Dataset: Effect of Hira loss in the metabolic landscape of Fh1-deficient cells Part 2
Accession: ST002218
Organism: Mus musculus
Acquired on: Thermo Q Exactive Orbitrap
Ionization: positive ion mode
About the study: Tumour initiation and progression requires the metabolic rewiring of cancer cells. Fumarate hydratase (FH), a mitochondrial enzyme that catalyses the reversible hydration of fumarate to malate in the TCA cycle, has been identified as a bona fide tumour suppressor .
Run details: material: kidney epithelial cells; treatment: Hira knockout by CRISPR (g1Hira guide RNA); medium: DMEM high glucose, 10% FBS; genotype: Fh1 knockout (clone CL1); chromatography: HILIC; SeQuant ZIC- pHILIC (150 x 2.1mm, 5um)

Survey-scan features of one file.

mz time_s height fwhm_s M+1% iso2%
214.647 819 4.4e5 11 30 -
857.570 819 3.6e5 27 - -
212.106 820 5.8e5 93 - -
660.056 820 3.2e5 15 - -
212.078 820 1.5e5 33 - -
98.984 822 6.6e5 34 - -
212.012 822 1.7e5 49 - -
744.587 822 1.5e5 25 - -
295.059 823 3.2e5 8 - -
659.592 823 3.0e5 16 - -
767.336 823 3.0e5 19 - -
779.518 824 1.4e6 38 - -
779.882 824 7.9e5 29 - -
547.971 824 2.2e5 19 - -
523.971 824 2.2e5 14 - -
702.897 824 1.6e5 20 - -
779.427 825 1.2e6 38 - -
506.959 825 1.1e6 23 - -
714.392 825 5.7e5 35 - -
779.244 825 4.4e5 13 - -
779.974 825 3.8e5 27 - -
444.031 827 1.0e6 20 14 -
310.008 827 1.4e5 8 - -
835.258 827 1.4e5 13 - -
604.920 827 1.3e5 19 - -
714.475 828 1.3e6 39 - -
185.128 828 8.3e5 10 25 -
659.747 828 4.3e5 40 - -
714.307 828 3.3e5 9 - -
780.063 828 2.5e5 48 - -
706.511 828 1.5e5 13 - -
179.128 829 1.3e6 13 19 -
612.838 829 1.7e5 11 - -
709.803 829 1.4e5 9 - -
528.940 830 2.7e5 25 - -
767.414 830 1.6e5 19 - -
606.084 832 2.6e5 10 - -
254.033 833 2.1e5 13 - -
212.129 833 1.5e5 11 - -
466.013 834 1.6e5 21 - -
